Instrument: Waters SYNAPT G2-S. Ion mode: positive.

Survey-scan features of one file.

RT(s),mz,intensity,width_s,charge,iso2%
975,68.983,4.3e2,1,-,-
975,463.289,3.4e2,1,-,-
977,463.291,3.8e2,4,-,-
977,446.265,5.5e2,3,-,-
978,161.096,4.0e2,2,-,-
978,467.242,3.9e2,5,-,-
980,214.916,3.4e2,2,-,-
980,194.117,4.8e2,2,-,-
980,279.094,3.5e2,4,-,-
983,181.170,5.2e2,1,-,-
984,198.941,4.8e2,2,-,-
984,235.170,4.4e2,1,-,-
985,101.009,3.2e2,1,-,-
985,194.116,4.4e2,2,-,-
987,68.982,3.5e2,3,-,-
988,169.132,8.1e2,1,-,-
988,194.117,3.7e2,3,-,-
988,467.243,3.9e2,2,-,-
989,110.008,3.4e2,4,-,-
990,467.246,3.6e2,1,-,-
990,401.233,3.4e2,2,-,-
991,446.267,3.2e2,3,-,-
991,149.023,6.6e2,9,-,-
994,467.242,5.7e2,1,-,-
995,235.168,4.4e2,1,-,-
996,198.940,3.6e2,7,-,-
997,181.169,4.8e2,5,-,-
997,194.119,4.8e2,4,-,-
999,401.234,3.2e2,5,-,-
1000,445.268,7.3e2,2,-,-
1001,214.917,3.6e2,3,-,-
1002,123.081,3.5e2,2,-,-
1002,217.105,3.3e2,2,-,-
1003,163.039,8.6e2,10,-,-
1003,235.168,4.5e2,2,-,-
1004,181.171,4.2e2,3,-,-
1005,68.983,3.3e2,3,-,-
1007,279.094,5.5e2,5,-,-
1007,279.090,3.3e2,2,-,-
1008,401.238,3.6e2,2,-,-
1008,169.132,8.5e2,2,-,-
1009,171.150,6.2e2,2,-,-
1010,462.295,4.7e2,1,-,-
1010,198.940,4.7e2,2,-,-
1011,181.171,3.4e2,1,-,-
1011,279.091,3.3e2,2,-,-
1012,462.288,4.6e2,1,1,-
1012,217.103,3.6e2,2,-,-
1012,235.167,3.2e2,5,-,-
1013,432.280,3.3e2,2,-,-
1013,445.268,3.5e2,1,-,-
1013,149.024,5.1e2,1,-,-
1013,123.080,3.4e2,2,-,-
1014,401.233,3.1e2,1,-,-
1016,123.081,3.3e2,2,-,-
1017,68.982,3.4e2,2,-,-
1017,171.149,6.9e2,3,-,-
1019,415.252,6.6e2,7,1,-
1019,279.093,4.0e2,5,-,-
1020,432.274,3.6e2,1,-,-
1020,110.009,3.1e2,3,-,-
1020,445.263,3.8e2,9,-,-
1020,194.117,3.6e2,3,-,-
1021,279.093,3.8e2,3,-,-
1022,415.253,5.1e2,2,-,-
1022,181.170,4.7e2,2,-,-
1022,217.106,3.2e2,4,-,-
1022,279.090,4.6e2,1,-,-
1023,432.284,3.9e2,2,-,-
1024,445.268,3.1e2,1,-,-
1025,199.181,3.2e2,2,-,-
1025,235.170,3.9e2,4,-,-
1028,198.940,4.7e2,1,-,-
1028,169.134,7.2e2,2,-,-
1029,217.107,3.4e2,2,-,-
1029,110.010,3.2e2,1,-,-
1030,182.962,3.3e2,2,-,-
1030,415.252,6.3e2,8,-,-
1033,235.169,4.8e2,6,-,-
1033,415.255,4.2e2,1,-,-
1034,432.277,7.2e2,2,-,-
1034,149.023,8.3e2,2,-,-
1035,110.009,3.4e2,3,-,-
1036,161.095,3.6e2,3,-,-
1036,416.256,3.1e2,1,-,-
1036,194.117,3.4e2,7,-,-
1036,279.092,5.1e2,3,-,-
1037,171.149,5.1e2,5,-,-
1037,507.311,4.4e2,1,-,-
1037,198.942,3.6e2,3,-,-
1038,445.261,3.6e2,4,-,-
1038,511.266,3.6e2,1,-,-
1038,101.008,3.4e2,1,-,-
1039,173.079,3.1e2,2,-,-
1039,217.105,3.5e2,1,-,-
1040,181.170,6.7e2,2,-,-
1040,527.245,3.6e2,3,-,-
1042,181.170,4.6e2,2,-,-
1042,511.270,5.7e2,3,1,-
1043,110.008,3.5e2,2,-,-
1044,235.169,3.9e2,6,-,-
1044,507.318,8.2e2,8,-,-
1046,149.023,5.7e2,6,-,-
1046,194.118,3.3e2,2,-,-
1047,279.095,5.4e2,1,-,-
1047,511.270,5.3e2,2,1,-
1047,490.293,4.2e2,2,-,-
1048,445.262,3.2e2,2,-,-
1049,101.008,4.6e2,1,-,-
1049,181.171,6.6e2,3,-,-
1049,235.168,4.3e2,1,-,-
1049,279.092,4.1e2,2,-,-
1050,194.120,3.1e2,1,-,-
1051,507.321,4.8e2,1,-,-
1051,279.093,4.7e2,3,-,-
1051,217.106,4.3e2,2,-,-
1052,177.127,3.2e2,2,-,-
1055,194.117,3.6e2,2,-,-
1055,101.008,4.5e2,1,-,-
1056,235.170,4.5e2,2,-,-
1056,217.105,3.9e2,3,-,-
1056,489.292,4.6e2,4,-,-
1057,149.026,3.9e2,1,-,-
1057,169.134,8.1e2,6,-,-
1058,214.917,3.9e2,6,-,-
1059,279.092,7.5e2,2,-,-
1060,194.116,3.4e2,3,-,-
1063,194.117,3.8e2,4,-,-
1063,341.155,3.2e2,3,-,-
1064,101.009,4.0e2,1,-,-
1064,177.127,3.7e2,1,-,-
1065,149.023,6.5e2,6,-,-
1065,68.982,3.3e2,2,-,-
1066,235.166,4.1e2,1,-,-
1066,279.094,3.5e2,2,-,-
1068,171.149,6.1e2,8,-,-
1070,235.169,4.3e2,5,-,-
1071,279.094,3.2e2,3,-,-
1071,506.314,7.8e2,7,-,-
1073,101.008,3.2e2,2,-,-
1073,177.127,3.1e2,5,-,-
1074,123.081,3.4e2,1,-,-
1075,163.075,3.5e2,1,-,-
1075,489.288,6.7e2,9,-,-
1075,279.092,4.5e2,3,-,-
1075,68.983,3.5e2,1,-,-
1076,187.126,3.3e2,1,-,-
1077,110.009,3.5e2,1,-,-
1077,235.169,3.9e2,4,-,-
1078,163.039,7.6e2,4,-,-
1079,506.319,5.0e2,2,-,-
1080,279.095,4.1e2,2,-,-
1081,235.169,4.7e2,3,-,-
1082,169.133,6.8e2,6,-,-
1082,169.086,3.2e2,1,-,-
1083,341.158,3.3e2,1,-,-
1084,161.096,3.3e2,2,-,-
1087,110.009,3.2e2,1,-,-
1088,198.940,4.4e2,2,-,-
1089,149.024,6.5e2,7,-,-
1089,217.105,3.7e2,5,-,-
1090,506.314,4.3e2,2,-,-
1090,194.118,4.1e2,3,-,-
1091,101.008,3.5e2,1,-,-
1091,476.300,5.5e2,2,-,-
1092,214.917,3.4e2,4,-,-
1092,217.105,4.0e2,2,-,-
1092,110.009,4.4e2,2,-,-
1092,163.075,3.3e2,2,-,-
1093,110.008,3.8e2,1,-,-
1093,149.023,7.8e2,4,-,-
1093,477.307,4.3e2,1,-,-
1095,459.282,3.9e2,1,-,-
1095,279.093,5.5e2,2,-,-
1095,194.118,3.1e2,3,-,-
1096,477.306,3.6e2,5,-,-
1096,173.079,3.9e2,4,-,-
1096,401.238,4.0e2,1,-,-
1097,171.149,4.3e2,6,-,-
1098,279.093,5.3e2,3,-,-
1100,214.916,3.2e2,3,-,-
1100,459.277,5.6e2,6,-,-
1101,163.076,3.6e2,1,-,-
1102,400.217,4.1e2,4,-,-
1102,133.086,3.1e2,2,-,-
1103,101.009,3.5e2,4,-,-
1104,163.075,3.3e2,3,-,-
1104,194.117,4.7e2,6,-,-
1105,476.298,3.9e2,3,-,-
1106,551.349,7.2e2,1,-,-
1106,555.295,4.6e2,1,-,-
1107,217.105,3.8e2,2,-,-
1108,149.023,7.5e2,2,-,-
1108,551.342,9.1e2,7,-,-
1109,551.354,3.7e2,1,-,-
1109,533.314,9.1e2,9,-,-
1110,551.351,3.8e2,3,-,-
1111,101.008,3.5e2,3,-,-
1111,555.299,3.4e2,3,-,-
1111,133.086,3.6e2,2,-,-
